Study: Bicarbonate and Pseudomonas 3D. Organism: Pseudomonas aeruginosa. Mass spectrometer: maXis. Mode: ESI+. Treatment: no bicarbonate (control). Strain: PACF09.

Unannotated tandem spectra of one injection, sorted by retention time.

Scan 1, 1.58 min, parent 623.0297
	135.0117 ... 37
	331.9414 ... 40
	335.9663 ... 32
	368.9077 ... 35
	415.9668 ... 36
	456.0242 ... 44
	459.0021 ... 27
	477.9857 ... 63
	479.2557 ... 43
	532.8324 ... 30
	540.0058 ... 95
	540.9913 ... 40
	558.0112 ... 40
	623.0312 ... 100

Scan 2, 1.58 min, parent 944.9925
	256.0429 ... 28
	295.2471 ... 48
	410.8413 ... 32
	622.9562 ... 26
	636.7044 ... 45
	640.8188 ... 29
	682.8896 ... 26
	691.1423 ... 28
	704.7325 ... 33
	762.1168 ... 27
	831.1068 ... 35
	831.9722 ... 27
	851.4988 ... 41
	945.0039 ... 100

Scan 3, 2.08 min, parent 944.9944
	398.1804 ... 52
	424.8055 ... 47
	600.8550 ... 44
	600.9865 ... 35
	620.8444 ... 39
	717.1075 ... 38
	734.6999 ... 35
	748.7206 ... 37
	787.5454 ... 43
	788.5052 ... 50
	789.8453 ... 36
	849.8868 ... 52
	883.9178 ... 36
	944.9929 ... 100

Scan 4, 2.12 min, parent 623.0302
	108.8860 ... 18
	197.9801 ... 17
	248.9833 ... 17
	289.9442 ... 22
	290.9344 ... 16
	376.4246 ... 17
	393.9687 ... 33
	411.7964 ... 58
	415.9685 ... 31
	455.9917 ... 19
	477.9893 ... 23
	517.9158 ... 17
	540.0067 ... 100
	623.0303 ... 49

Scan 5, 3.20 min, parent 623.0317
	99.9966 ... 24
	206.1029 ... 21
	290.0174 ... 19
	390.9510 ... 18
	393.9617 ... 29
	406.1488 ... 20
	409.0301 ... 17
	411.9797 ... 22
	413.9814 ... 27
	432.1375 ... 22
	540.0035 ... 83
	558.0211 ... 21
	559.0153 ... 19
	623.0338 ... 100

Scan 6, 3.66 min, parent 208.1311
	91.0373 ... 8
	96.0080 ... 10
	103.0529 ... 9
	106.0711 ... 10
	107.0519 ... 9
	129.0462 ... 7
	154.9414 ... 7
	166.0732 ... 9
	167.0609 ... 8
	168.0669 ... 100
	169.0734 ... 9
	181.0728 ... 9
	182.0814 ... 8
	196.0621 ... 31

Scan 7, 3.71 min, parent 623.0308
	120.0783 ... 25
	159.0735 ... 24
	215.1229 ... 24
	277.0186 ... 26
	287.9258 ... 26
	331.9594 ... 25
	376.9108 ... 27
	393.9688 ... 34
	477.0085 ... 26
	477.9906 ... 33
	516.8806 ... 24
	540.0092 ... 100
	596.1381 ... 24
	623.0323 ... 64

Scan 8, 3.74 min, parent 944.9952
	179.0644 ... 52
	282.1604 ... 38
	328.2219 ... 35
	405.8405 ... 39
	437.4678 ... 40
	502.9306 ... 34
	639.7977 ... 47
	664.0359 ... 34
	669.4406 ... 32
	692.4178 ... 34
	720.8172 ... 34
	840.4562 ... 36
	880.2578 ... 39
	944.9841 ... 100

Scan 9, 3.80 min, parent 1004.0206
	129.0507 ... 10
	201.0321 ... 11
	268.0962 ... 13
	439.9574 ... 12
	506.5969 ... 15
	561.8574 ... 13
	629.9161 ... 11
	668.4893 ... 10
	676.5255 ... 10
	845.2457 ... 10
	943.9890 ... 100
	944.9943 ... 26
	945.0777 ... 10
	946.9791 ... 10

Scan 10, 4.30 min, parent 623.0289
	168.0026 ... 22
	186.0903 ... 22
	276.1624 ... 24
	331.9579 ... 23
	345.7831 ... 24
	382.9394 ... 24
	453.9297 ... 28
	455.9786 ... 34
	477.9862 ... 50
	540.0068 ... 64
	558.0179 ... 40
	614.0776 ... 24
	620.8840 ... 22
	623.0349 ... 100

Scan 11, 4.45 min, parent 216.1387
	84.9374 ... 19
	103.0569 ... 15
	113.9677 ... 17
	118.9180 ... 15
	120.0409 ... 15
	128.0658 ... 27
	129.0677 ... 18
	158.0617 ... 44
	159.0683 ... 100
	160.0676 ... 15
	168.0773 ... 16
	179.0617 ... 16
	184.0750 ... 59
	216.1363 ... 35

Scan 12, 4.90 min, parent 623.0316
	247.9295 ... 21
	276.9393 ... 26
	290.0242 ... 27
	406.1008 ... 29
	415.9688 ... 32
	423.4506 ... 25
	477.9890 ... 24
	478.9958 ... 45
	512.4749 ... 25
	525.5710 ... 25
	540.0007 ... 100
	541.0009 ... 29
	558.0082 ... 48
	623.0319 ... 53
